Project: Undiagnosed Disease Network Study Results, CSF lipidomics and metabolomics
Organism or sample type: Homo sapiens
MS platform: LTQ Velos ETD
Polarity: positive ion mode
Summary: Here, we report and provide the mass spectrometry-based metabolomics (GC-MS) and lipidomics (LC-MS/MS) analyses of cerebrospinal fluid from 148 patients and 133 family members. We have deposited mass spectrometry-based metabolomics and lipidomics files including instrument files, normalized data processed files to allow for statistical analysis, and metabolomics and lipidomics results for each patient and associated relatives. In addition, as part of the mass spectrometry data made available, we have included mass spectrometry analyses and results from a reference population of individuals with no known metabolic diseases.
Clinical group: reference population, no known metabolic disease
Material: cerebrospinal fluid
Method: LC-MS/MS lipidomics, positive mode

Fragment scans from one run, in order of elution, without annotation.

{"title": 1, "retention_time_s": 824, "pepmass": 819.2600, "ions": [[801.6044, 100], [557.8510, 86], [283.0729, 86], [284.1360, 73], [482.1731, 71], [536.7368, 69], [572.3580, 47], [481.1313, 45], [760.7476, 32], [589.1545, 30]]}

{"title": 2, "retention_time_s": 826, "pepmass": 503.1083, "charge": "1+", "ions": [[281.0520, 100], [149.0453, 89], [299.0625, 59], [415.0381, 45], [344.9774, 31], [326.9672, 30], [147.0662, 28], [221.0849, 23], [341.0187, 19], [359.0294, 14]]}

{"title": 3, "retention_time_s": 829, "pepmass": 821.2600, "ions": [[803.4960, 100], [732.0471, 93], [761.4913, 91], [453.4414, 85], [347.3267, 82], [736.8848, 77], [433.0528, 75], [784.8835, 75], [376.1899, 73], [484.0660, 68]]}

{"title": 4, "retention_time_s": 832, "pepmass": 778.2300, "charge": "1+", "ions": [[743.0660, 100], [505.1487, 18], [447.1470, 13], [503.3865, 12], [371.0608, 12], [373.1984, 12], [354.9940, 7], [521.1908, 6], [431.1279, 5], [223.1359, 5]]}

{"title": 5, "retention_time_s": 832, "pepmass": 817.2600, "ions": [[283.0214, 100], [799.6254, 46], [557.5499, 23], [800.7348, 22], [535.7996, 22], [576.3086, 10], [715.4749, 9], [757.4499, 7], [732.2006, 7], [794.8883, 6]]}

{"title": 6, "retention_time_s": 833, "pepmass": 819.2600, "ions": [[801.4715, 100], [282.9986, 53], [761.3582, 29], [701.7068, 28], [659.1545, 28], [507.1642, 25], [284.2255, 25], [759.1617, 23], [746.3344, 21], [767.3060, 18]]}

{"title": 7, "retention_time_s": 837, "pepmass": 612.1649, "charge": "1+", "ions": [[149.0452, 100], [400.9855, 41], [147.0660, 37], [475.0045, 29], [221.0848, 14], [281.0517, 13], [341.0185, 13], [355.0706, 12], [418.9960, 11], [167.0558, 10]]}

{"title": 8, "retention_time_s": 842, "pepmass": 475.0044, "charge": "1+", "ions": [[172.1081, 100], [459.0975, 65], [457.1702, 55], [460.1114, 34], [419.2957, 23], [415.1154, 20], [458.4149, 19], [456.1509, 14], [429.3057, 13], [173.1414, 13]]}

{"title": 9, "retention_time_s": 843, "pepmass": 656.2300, "ions": [[355.0707, 100], [281.0518, 14], [223.0645, 12], [285.0099, 12], [341.0172, 10], [299.0630, 10], [429.0916, 9], [371.1046, 7], [221.0842, 7], [359.0308, 5]]}

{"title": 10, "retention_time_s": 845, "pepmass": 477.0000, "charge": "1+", "ions": [[459.3210, 100], [460.2605, 39], [417.2406, 24], [458.4775, 19], [468.8044, 14], [419.2324, 13], [461.1234, 9], [403.2098, 9], [420.2910, 8], [357.2087, 6]]}

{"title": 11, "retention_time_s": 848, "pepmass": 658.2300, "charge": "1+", "ions": [[595.1624, 100], [594.4615, 13], [357.0744, 11], [373.1205, 10], [447.2002, 9], [355.0308, 8], [371.1436, 7], [641.5170, 6], [356.1472, 6], [372.2444, 5]]}

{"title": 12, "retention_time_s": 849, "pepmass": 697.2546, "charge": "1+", "ions": [[637.2037, 100], [679.4458, 83], [639.2896, 56], [680.3635, 55], [612.1533, 54], [678.6161, 30], [609.1395, 28], [652.5645, 22], [638.2454, 21], [443.2510, 19]]}

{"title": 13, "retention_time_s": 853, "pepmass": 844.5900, "ions": [[626.4309, 100], [788.5529, 28], [751.0344, 25], [468.2633, 25], [786.7065, 18], [666.3417, 17], [644.3964, 17], [759.4263, 16], [419.2518, 14], [781.1542, 14]]}

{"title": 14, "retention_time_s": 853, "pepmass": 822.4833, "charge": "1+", "ions": [[604.3058, 100], [766.4854, 47], [386.1960, 10], [518.1560, 6], [548.2859, 5], [300.2173, 2], [804.5409, 2], [763.5773, 2]]}

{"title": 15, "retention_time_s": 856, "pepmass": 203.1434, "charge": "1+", "ions": [[161.1697, 100], [143.1444, 77], [175.1393, 58], [185.2325, 52], [145.1427, 29], [193.0391, 26], [133.1602, 13], [157.1179, 13], [193.9715, 7], [79.1150, 7]]}

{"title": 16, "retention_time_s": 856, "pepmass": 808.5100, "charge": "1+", "ions": [[808.5163, 100], [371.1781, 15], [370.1749, 14], [589.3456, 10], [590.3486, 9], [152.0072, 8], [372.1805, 5], [219.1749, 5], [241.1570, 4], [242.1604, 3]]}

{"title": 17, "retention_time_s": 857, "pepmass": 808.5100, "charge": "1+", "ions": [[589.3910, 100], [590.3796, 88], [370.1740, 43], [371.1782, 41], [588.3829, 35], [372.1732, 16], [241.1426, 7], [242.1795, 6]]}

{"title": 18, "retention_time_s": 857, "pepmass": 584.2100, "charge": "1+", "ions": [[237.0801, 100], [239.0767, 53], [238.0807, 32], [313.0969, 6], [311.0990, 5], [312.0999, 2]]}

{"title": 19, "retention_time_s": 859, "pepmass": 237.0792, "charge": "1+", "ions": [[237.0752, 100], [219.1865, 39], [104.0471, 29], [220.1574, 6], [191.1382, 6], [177.2101, 6], [159.1678, 4], [123.1149, 4], [138.1658, 4], [105.1459, 3]]}

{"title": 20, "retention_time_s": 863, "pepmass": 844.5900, "ions": [[408.1801, 100], [701.3796, 36], [781.8599, 36], [626.3033, 34], [694.7653, 34], [808.2265, 29], [826.2895, 29], [447.3508, 27], [700.4409, 25], [714.4033, 25]]}

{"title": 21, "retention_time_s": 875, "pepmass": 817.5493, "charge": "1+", "ions": [[219.1605, 100], [744.4484, 69], [688.3162, 26], [800.6887, 18], [817.5591, 16], [743.5282, 15], [632.2650, 11], [799.4106, 9], [203.1966, 8], [179.1398, 6]]}

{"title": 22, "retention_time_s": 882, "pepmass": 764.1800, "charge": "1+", "ions": [[747.0403, 100], [729.0178, 10], [745.8022, 10], [657.0872, 6], [747.7528, 3], [679.2075, 2], [731.0291, 2], [704.2156, 2]]}

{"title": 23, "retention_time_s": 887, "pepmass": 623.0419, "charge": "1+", "ions": [[534.9714, 100], [149.0451, 24], [400.9853, 10], [147.0660, 7], [460.9495, 6], [167.0551, 5], [221.0856, 4], [418.9968, 3], [545.2853, 3], [362.3363, 2]]}

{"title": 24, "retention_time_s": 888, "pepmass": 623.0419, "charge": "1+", "ions": [[534.9531, 100], [614.9783, 47], [563.1398, 35], [605.3895, 27], [565.2607, 18], [400.9610, 15], [604.5158, 8], [606.4937, 8], [567.3311, 7], [537.5948, 6]]}

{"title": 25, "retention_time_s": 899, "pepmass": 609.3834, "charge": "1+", "ions": [[475.3714, 100], [419.2344, 75], [591.4233, 61], [551.2519, 49], [549.3908, 43], [592.5477, 34], [553.3875, 29], [565.0512, 17], [521.2961, 14], [363.0861, 14]]}

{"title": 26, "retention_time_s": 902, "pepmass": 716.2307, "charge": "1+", "ions": [[355.0710, 100], [237.0801, 64], [341.0188, 49], [359.0298, 30], [285.0108, 27], [281.0522, 26], [429.0899, 16], [299.0626, 15], [223.0647, 15], [266.9997, 12]]}

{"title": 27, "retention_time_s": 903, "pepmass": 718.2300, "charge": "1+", "ions": [[357.0688, 100], [237.0800, 92], [355.0708, 78], [343.0164, 45], [341.0185, 44], [356.0716, 44], [239.0770, 35], [281.0517, 28], [361.0275, 28], [359.0298, 27]]}

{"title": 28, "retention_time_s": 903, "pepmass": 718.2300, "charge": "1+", "ions": [[669.0975, 100], [683.1118, 41], [431.0351, 34], [447.0603, 25], [429.0331, 15], [668.0497, 14], [430.0621, 13], [445.0774, 13], [446.0449, 10], [653.0424, 10]]}

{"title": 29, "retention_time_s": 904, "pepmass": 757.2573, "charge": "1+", "ions": [[699.3295, 100], [738.7439, 88], [739.7166, 87], [721.1199, 81], [672.1458, 81], [539.2236, 78], [697.3127, 78], [673.1412, 75], [627.2617, 75], [667.4501, 66]]}

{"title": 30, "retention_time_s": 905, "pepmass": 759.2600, "ions": [[741.3167, 100], [699.2191, 57], [701.1854, 40], [655.9456, 39], [639.2803, 37], [513.1710, 33], [742.2482, 32], [723.6896, 30], [609.3405, 30], [571.3549, 27]]}

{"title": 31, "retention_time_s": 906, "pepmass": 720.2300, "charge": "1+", "ions": [[357.0688, 100], [237.0804, 55], [343.0162, 49], [239.0763, 45], [358.0698, 42], [355.0706, 38], [359.0660, 36], [361.0281, 31], [356.0720, 27], [283.0497, 25]]}

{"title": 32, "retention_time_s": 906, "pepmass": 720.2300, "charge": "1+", "ions": [[671.2098, 100], [685.2231, 44], [431.0583, 22], [670.4329, 20], [449.1343, 20], [433.0760, 19], [447.1112, 19], [432.0836, 15], [448.1688, 13], [655.0181, 10]]}

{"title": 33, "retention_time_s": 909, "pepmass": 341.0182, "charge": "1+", "ions": [[341.0189, 100], [324.9877, 18], [326.9689, 1]]}

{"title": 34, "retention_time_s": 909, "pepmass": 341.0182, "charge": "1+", "ions": [[325.0664, 100], [326.0462, 80], [323.2637, 70], [295.2932, 18], [253.2173, 17], [305.2763, 16], [299.1849, 15], [267.1313, 14], [322.1948, 11], [209.1503, 10]]}

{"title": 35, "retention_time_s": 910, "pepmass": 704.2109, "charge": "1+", "ions": [[355.0709, 100], [223.0644, 32], [281.0521, 32], [341.0188, 28], [285.0106, 25], [299.0623, 17], [359.0297, 17], [267.0000, 14], [225.0444, 13], [429.0895, 7]]}

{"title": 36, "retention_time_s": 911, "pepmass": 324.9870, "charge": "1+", "ions": [[307.2081, 100], [279.2876, 18], [289.1736, 16], [265.1526, 16], [267.0621, 14], [306.3044, 13], [237.2076, 11], [207.0230, 10], [225.1719, 9], [280.8716, 8]]}

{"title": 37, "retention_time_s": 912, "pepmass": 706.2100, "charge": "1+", "ions": [[357.0686, 100], [355.0711, 81], [223.0643, 47], [356.0714, 43], [281.0521, 33], [343.0168, 26], [285.0109, 23], [283.0493, 21], [341.0175, 20], [225.0564, 19]]}

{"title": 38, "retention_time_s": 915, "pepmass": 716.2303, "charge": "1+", "ions": [[355.0708, 100], [237.0802, 66], [341.0190, 45], [359.0293, 31], [281.0523, 26], [285.0109, 18], [299.0615, 16], [429.0898, 15], [223.0645, 14], [267.0004, 13]]}

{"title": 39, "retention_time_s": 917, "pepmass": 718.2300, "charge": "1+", "ions": [[184.0739, 100], [237.0806, 23], [357.0677, 21], [355.0698, 21], [343.0153, 11], [356.0758, 10], [341.0205, 8], [149.0454, 8], [361.0303, 7], [281.0488, 7]]}

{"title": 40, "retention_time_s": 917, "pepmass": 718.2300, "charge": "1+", "ions": [[669.1768, 100], [431.1760, 47], [683.1667, 43], [447.1361, 29], [184.0822, 26], [429.1611, 18], [700.6320, 18], [653.1883, 16], [668.4992, 15], [445.1790, 12]]}

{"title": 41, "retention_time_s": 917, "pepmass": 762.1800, "ions": [[534.9712, 100], [149.0453, 32], [460.9524, 20], [343.0887, 11], [221.0848, 11], [400.9854, 11], [147.0661, 9], [549.0235, 6], [281.0528, 5], [237.0804, 4]]}

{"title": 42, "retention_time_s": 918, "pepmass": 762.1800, "ions": [[744.9983, 100], [655.0174, 28], [727.0345, 15], [711.0440, 9], [639.0546, 4], [713.1419, 3], [743.5347, 3], [667.2142, 3], [623.0342, 3], [697.0905, 2]]}

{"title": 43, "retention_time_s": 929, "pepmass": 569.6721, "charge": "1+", "ions": [[250.1922, 100], [191.1241, 67], [218.1771, 29], [510.7046, 16], [159.1087, 15], [269.1920, 14], [162.1400, 8], [176.1373, 5], [251.1767, 4]]}

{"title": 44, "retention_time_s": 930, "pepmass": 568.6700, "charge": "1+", "ions": [[250.1936, 100], [191.1336, 78], [218.1749, 36], [159.1387, 17], [269.2092, 16], [510.5995, 12], [162.1672, 8], [176.1690, 6], [551.6631, 5], [251.1709, 4]]}

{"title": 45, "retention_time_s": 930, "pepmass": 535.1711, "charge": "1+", "ions": [[517.3884, 100], [526.8779, 78], [477.0490, 65], [475.2492, 44], [518.2617, 26], [255.1783, 22], [499.4699, 18], [450.0992, 18], [250.1974, 17], [529.7542, 16]]}

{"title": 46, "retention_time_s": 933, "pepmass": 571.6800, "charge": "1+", "ions": [[191.1075, 100], [571.6788, 88], [250.1812, 70], [251.1847, 66], [192.1109, 64], [218.1550, 39], [219.1584, 32], [269.1982, 30], [270.2014, 30], [159.0811, 27]]}

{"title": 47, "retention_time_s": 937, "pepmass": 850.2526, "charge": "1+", "ions": [[355.0708, 100], [341.0191, 38], [359.0295, 26], [281.0521, 23], [285.0109, 21], [299.0612, 15], [267.0006, 13], [223.0640, 11], [149.0460, 11], [429.0867, 11]]}

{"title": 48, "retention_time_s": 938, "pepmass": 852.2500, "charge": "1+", "ions": [[817.1456, 100], [816.2621, 21], [355.0464, 20], [357.0667, 15], [356.0469, 9], [505.0814, 8], [371.1835, 8], [373.1027, 7], [447.1357, 7], [445.0989, 7]]}

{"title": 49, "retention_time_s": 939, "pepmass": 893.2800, "ions": [[607.3610, 100], [874.1753, 41], [837.5091, 39], [449.1530, 35], [581.2374, 27], [808.4567, 27], [655.5014, 26], [615.3382, 24], [497.5817, 22], [791.2665, 18]]}

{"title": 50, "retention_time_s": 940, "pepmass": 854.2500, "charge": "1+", "ions": [[819.1768, 100], [818.5533, 38], [357.0822, 25], [447.0658, 12], [355.0699, 12], [356.0219, 11], [373.1381, 10], [358.0693, 8], [817.2612, 6], [581.0848, 6]]}

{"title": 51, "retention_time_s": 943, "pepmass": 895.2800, "ions": [[877.3919, 100], [608.5775, 100], [865.8254, 92], [635.6759, 69], [727.1343, 43], [721.4109, 37], [878.7371, 35], [606.2374, 34], [837.7468, 27], [678.0947, 26]]}

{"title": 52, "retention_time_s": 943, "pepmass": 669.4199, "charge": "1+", "ions": [[611.3430, 100], [651.4722, 64], [652.4599, 36], [609.3041, 25], [539.3566, 23], [639.3666, 19], [595.3277, 16], [523.2488, 15], [593.4139, 14], [633.3692, 13]]}

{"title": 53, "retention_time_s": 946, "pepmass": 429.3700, "ions": [[165.0876, 100], [341.0305, 55], [411.3869, 29], [401.3556, 21], [205.1187, 18], [163.1469, 18], [219.1555, 10], [359.0838, 10], [175.1275, 7], [191.2034, 6]]}

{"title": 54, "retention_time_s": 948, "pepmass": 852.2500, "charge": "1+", "ions": [[817.1024, 100], [355.0439, 25], [357.0932, 14], [356.1876, 14], [815.7457, 12], [505.1558, 8], [371.1251, 7], [446.1300, 7], [447.1749, 7], [429.1632, 6]]}

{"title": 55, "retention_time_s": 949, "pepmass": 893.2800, "ions": [[697.5779, 100], [861.8962, 72], [833.1056, 67], [834.6356, 52], [821.3469, 33], [875.5213, 32], [831.2553, 30], [490.4867, 28], [790.2847, 27], [400.4265, 27]]}

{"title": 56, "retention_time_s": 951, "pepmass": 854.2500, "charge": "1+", "ions": [[819.0518, 100], [357.0691, 20], [837.5710, 18], [356.0397, 11], [447.1192, 9], [355.0538, 8], [817.5674, 8], [373.1570, 7], [358.9764, 5], [635.3481, 5]]}

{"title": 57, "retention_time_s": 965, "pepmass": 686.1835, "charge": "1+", "ions": [[355.0709, 100], [281.0521, 59], [223.0644, 59], [299.0626, 37], [225.0438, 18], [285.0106, 17], [429.0900, 15], [341.0191, 14], [359.0298, 9], [267.0004, 8]]}

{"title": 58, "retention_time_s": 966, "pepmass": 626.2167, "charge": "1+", "ions": [[355.0707, 100], [223.0642, 38], [281.0525, 32], [285.0104, 23], [341.0185, 21], [299.0624, 20], [359.0297, 15], [283.2650, 10], [266.9984, 10], [371.1035, 7]]}

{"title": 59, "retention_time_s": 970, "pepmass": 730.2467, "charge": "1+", "ions": [[355.0707, 100], [341.0187, 57], [359.0295, 36], [281.0520, 24], [285.0106, 22], [429.0898, 17], [299.0624, 15], [223.0644, 14], [266.9998, 14], [149.0453, 12]]}

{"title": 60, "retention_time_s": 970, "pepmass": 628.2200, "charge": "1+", "ions": [[373.0626, 100], [371.0681, 59], [447.0636, 54], [372.0553, 43], [611.5745, 14], [521.0533, 14], [446.1743, 13], [357.0941, 13], [445.0851, 12], [354.9819, 6]]}

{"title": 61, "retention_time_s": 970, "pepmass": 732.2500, "ions": [[357.0686, 100], [355.0707, 92], [356.0716, 47], [343.0168, 43], [341.0181, 43], [431.0876, 36], [281.0521, 32], [361.0261, 28], [359.0301, 25], [342.0190, 24]]}

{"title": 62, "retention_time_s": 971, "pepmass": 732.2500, "ions": [[669.1227, 100], [431.0554, 41], [668.3360, 21], [429.0437, 18], [447.0730, 17], [430.0735, 16], [653.0900, 11], [373.1181, 8], [446.0889, 8], [697.2676, 7]]}

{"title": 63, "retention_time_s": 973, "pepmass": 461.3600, "ions": [[289.1665, 100], [141.1412, 89], [303.1895, 81], [155.1361, 69], [99.1194, 47], [85.1223, 43], [307.1906, 41], [321.3271, 32], [83.1106, 10], [149.0479, 8]]}

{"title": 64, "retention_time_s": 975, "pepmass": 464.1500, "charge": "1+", "ions": [[343.0168, 100], [361.0277, 64], [431.0880, 32], [149.0455, 20], [342.0194, 20], [341.0196, 16], [359.0299, 10], [147.0665, 10], [360.0301, 7], [151.0416, 6]]}

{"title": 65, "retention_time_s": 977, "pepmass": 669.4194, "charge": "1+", "ions": [[611.3515, 100], [651.6706, 6], [571.5944, 5], [651.0187, 5], [609.4240, 4], [639.3162, 3], [593.3518, 3], [634.1952, 3], [423.1639, 3], [612.1599, 3]]}

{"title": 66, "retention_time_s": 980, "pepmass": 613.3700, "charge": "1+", "ions": [[501.2480, 100], [500.2449, 47], [557.3103, 28], [445.1849, 10], [444.1821, 8], [556.3080, 6], [499.2422, 5], [613.3735, 3]]}

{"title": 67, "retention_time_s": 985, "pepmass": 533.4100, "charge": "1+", "ions": [[346.2309, 100], [514.4200, 94], [347.1886, 65], [345.2801, 60], [515.3832, 57], [274.2087, 39], [273.2168, 36], [292.2046, 29], [291.2122, 26], [275.1880, 25]]}

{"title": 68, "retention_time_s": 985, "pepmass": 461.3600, "ions": [[289.1112, 100], [141.1227, 92], [303.1345, 84], [155.1328, 68], [85.0816, 43], [99.1234, 37], [307.2626, 25], [321.2019, 25], [149.0342, 7], [301.8552, 4]]}

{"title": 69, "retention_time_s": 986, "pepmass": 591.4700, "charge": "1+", "ions": [[574.3531, 100], [573.3981, 79], [533.2656, 46], [385.2380, 19], [387.2286, 18], [572.5067, 14], [531.6656, 13], [555.7062, 11], [582.4553, 10], [503.1726, 9]]}

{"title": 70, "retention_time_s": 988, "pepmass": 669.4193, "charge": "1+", "ions": [[611.2779, 100], [651.3558, 59], [609.2914, 41], [402.4026, 22], [581.0432, 21], [429.1954, 20], [403.2594, 20], [397.3818, 20], [539.3344, 17], [355.7117, 15]]}

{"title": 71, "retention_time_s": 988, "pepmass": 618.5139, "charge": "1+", "ions": [[531.4468, 100], [600.5857, 8], [530.7059, 6], [450.2650, 2], [599.8376, 2]]}

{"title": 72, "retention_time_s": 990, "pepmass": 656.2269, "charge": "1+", "ions": [[607.1510, 100], [237.0754, 15], [606.5446, 11], [311.0598, 2], [371.0565, 2]]}

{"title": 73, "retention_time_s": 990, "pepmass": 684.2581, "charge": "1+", "ions": [[355.0706, 100], [281.0519, 25], [285.0103, 23], [299.0618, 16], [341.0180, 15], [221.0847, 12], [223.0641, 12], [266.9995, 12], [149.0455, 8], [429.0874, 8]]}

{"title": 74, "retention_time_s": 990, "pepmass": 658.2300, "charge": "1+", "ions": [[237.0802, 100], [239.0767, 40], [238.0807, 29], [163.0610, 7], [311.0992, 5], [313.0967, 4], [312.0999, 2]]}

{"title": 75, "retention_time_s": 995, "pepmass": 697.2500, "ions": [[679.4265, 100], [401.2656, 58], [638.6505, 52], [680.5662, 48], [609.0325, 47], [474.9660, 32], [639.5495, 25], [637.5527, 23], [661.4835, 23], [612.3366, 22]]}

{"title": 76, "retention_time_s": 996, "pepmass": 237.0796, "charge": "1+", "ions": [[219.2117, 100], [179.1190, 25], [191.1311, 20], [109.0944, 17], [209.2034, 17], [177.1433, 16], [137.0336, 11], [201.2549, 10], [220.2650, 8], [153.0993, 7]]}

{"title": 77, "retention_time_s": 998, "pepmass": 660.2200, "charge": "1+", "ions": [[239.0766, 100], [237.0801, 91], [238.0806, 52], [240.0769, 22], [241.0736, 12], [313.0961, 7], [163.0609, 5], [165.0573, 5], [311.0984, 3], [164.0596, 3]]}

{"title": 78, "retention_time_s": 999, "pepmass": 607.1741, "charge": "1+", "ions": [[163.0610, 100], [237.0802, 52], [281.0520, 30], [311.0988, 22], [181.0716, 16], [299.0628, 16], [149.0452, 16], [225.0438, 15], [221.0850, 9], [495.2683, 7]]}

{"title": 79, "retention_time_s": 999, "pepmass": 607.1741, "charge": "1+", "ions": [[237.0065, 100], [311.1665, 87], [385.0778, 78], [163.0107, 77], [551.3032, 37], [589.5124, 9], [547.3192, 9], [588.6897, 9], [133.0316, 8], [549.2862, 6]]}

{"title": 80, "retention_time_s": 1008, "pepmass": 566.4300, "ions": [[122.9915, 100], [120.9957, 99], [195.0125, 19], [121.9997, 19], [104.9808, 15], [193.0168, 14], [102.9851, 14], [311.2964, 11], [478.0066, 9], [149.0453, 8]]}

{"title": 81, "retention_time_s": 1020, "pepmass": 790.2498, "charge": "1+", "ions": [[355.0707, 100], [184.0737, 93], [237.0803, 66], [341.0188, 50], [281.0524, 45], [359.0290, 31], [285.0120, 31], [731.4279, 31], [444.2192, 30], [506.4956, 29]]}

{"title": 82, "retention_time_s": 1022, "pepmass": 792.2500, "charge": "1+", "ions": [[743.0789, 100], [505.0895, 26], [757.1848, 24], [503.0784, 15], [431.1116, 13], [504.0505, 12], [371.1752, 8], [430.1262, 8], [521.1659, 8], [741.6862, 7]]}

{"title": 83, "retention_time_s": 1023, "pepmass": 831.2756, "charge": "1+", "ions": [[711.6711, 100], [771.6364, 39], [813.6158, 39], [770.7676, 17], [385.2077, 17], [666.7996, 15], [756.5394, 15], [787.2863, 14], [727.5651, 13], [808.4950, 13]]}

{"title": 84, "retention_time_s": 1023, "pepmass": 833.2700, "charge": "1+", "ions": [[815.5801, 100], [746.6494, 48], [774.9744, 36], [754.1414, 30], [712.6116, 30], [745.6638, 24], [773.1086, 23], [797.4932, 22], [816.6533, 20], [447.2120, 20]]}

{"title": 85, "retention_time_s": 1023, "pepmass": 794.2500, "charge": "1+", "ions": [[745.1718, 100], [759.1140, 28], [505.0729, 23], [744.4691, 22], [507.0635, 20], [506.1072, 15], [431.0915, 9], [504.1073, 8], [373.1558, 8], [433.1020, 7]]}

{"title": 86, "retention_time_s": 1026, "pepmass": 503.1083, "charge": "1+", "ions": [[281.0520, 100], [149.0453, 83], [299.0622, 55], [415.0377, 41], [147.0660, 29], [344.9772, 28], [326.9664, 26], [221.0848, 23], [341.0185, 18], [359.0301, 13]]}

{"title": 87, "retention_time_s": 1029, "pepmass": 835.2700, "ions": [[817.6030, 100], [650.5948, 94], [649.5128, 73], [748.7169, 61], [689.4556, 49], [777.6143, 49], [818.5281, 48], [690.5953, 46], [775.5432, 46], [740.3438, 39]]}

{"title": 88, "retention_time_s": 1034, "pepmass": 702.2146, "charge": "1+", "ions": [[594.9583, 100], [685.5120, 93], [684.3702, 56], [667.0783, 47], [184.0815, 26], [503.3731, 18], [617.1312, 14], [563.1404, 9], [665.3642, 8], [651.0001, 7]]}

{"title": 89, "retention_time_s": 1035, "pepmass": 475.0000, "ions": [[458.8855, 100], [289.0776, 94], [141.1656, 76], [303.2076, 75], [172.0761, 71], [317.1189, 56], [457.3103, 56], [460.0652, 43], [307.2403, 41], [85.0837, 38]]}

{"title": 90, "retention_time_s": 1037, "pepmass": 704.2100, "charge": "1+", "ions": [[695.5737, 100], [184.1096, 79], [597.0035, 73], [686.7398, 63], [668.9979, 42], [619.1407, 18], [685.6098, 17], [674.2135, 14], [643.8964, 13], [696.4716, 13]]}

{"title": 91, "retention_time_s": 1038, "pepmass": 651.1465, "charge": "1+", "ions": [[221.0848, 100], [149.0452, 87], [400.9854, 68], [475.0044, 38], [341.0186, 36], [239.0959, 29], [147.0661, 26], [225.0435, 26], [355.0707, 25], [359.0292, 22]]}

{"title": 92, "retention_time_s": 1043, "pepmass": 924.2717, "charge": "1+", "ions": [[355.0708, 100], [341.0187, 52], [285.0106, 34], [281.0519, 33], [359.0295, 30], [299.0627, 20], [266.9995, 20], [149.0455, 15], [429.0897, 13], [223.0642, 12]]}

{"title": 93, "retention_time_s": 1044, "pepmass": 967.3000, "ions": [[862.1683, 100], [882.7225, 79], [741.6570, 77], [948.9238, 57], [932.0941, 53], [740.9244, 53], [740.1124, 51], [947.9951, 46], [949.8979, 44], [824.6474, 44]]}

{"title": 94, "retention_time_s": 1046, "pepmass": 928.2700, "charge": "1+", "ions": [[892.9945, 100], [430.9933, 22], [430.0490, 14], [357.0874, 12], [447.2190, 8], [429.0181, 8], [355.1419, 8], [432.0912, 8], [433.1109, 7], [373.0565, 7]]}

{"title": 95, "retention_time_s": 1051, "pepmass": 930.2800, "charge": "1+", "ions": [[895.4114, 100], [894.7876, 64], [431.0934, 29], [433.1343, 29], [432.0663, 17], [893.7264, 16], [357.1320, 16]]}

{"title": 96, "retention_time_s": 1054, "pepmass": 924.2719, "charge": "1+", "ions": [[355.0710, 100], [341.0188, 54], [285.0105, 35], [281.0524, 33], [359.0291, 28], [266.9999, 21], [299.0620, 19], [223.0653, 15], [225.0444, 13], [149.0454, 13]]}

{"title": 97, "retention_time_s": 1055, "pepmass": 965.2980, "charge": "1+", "ions": [[947.4601, 100], [880.4376, 84], [948.6738, 70], [935.1732, 65], [956.3776, 63], [878.1398, 51], [710.0023, 44], [922.2293, 40], [813.5300, 40], [906.4705, 39]]}

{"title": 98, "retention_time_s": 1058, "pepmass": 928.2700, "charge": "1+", "ions": [[893.1899, 100], [892.1038, 21], [431.1157, 21], [354.9937, 13], [357.1005, 12], [356.0527, 10], [429.2794, 10], [430.1529, 8], [345.1505, 8], [432.0494, 7]]}

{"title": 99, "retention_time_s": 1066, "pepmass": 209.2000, "ions": [[190.9929, 100], [149.0226, 56], [167.0496, 48], [182.1706, 46], [139.0998, 35], [153.1976, 12], [192.1679, 12], [151.1328, 9], [166.2063, 8], [181.0695, 5]]}

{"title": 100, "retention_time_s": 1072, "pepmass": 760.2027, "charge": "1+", "ions": [[355.0707, 100], [281.0519, 49], [223.0643, 40], [299.0623, 30], [285.0104, 25], [341.0187, 17], [225.0434, 14], [266.9997, 13], [429.0899, 11], [359.0295, 10]]}
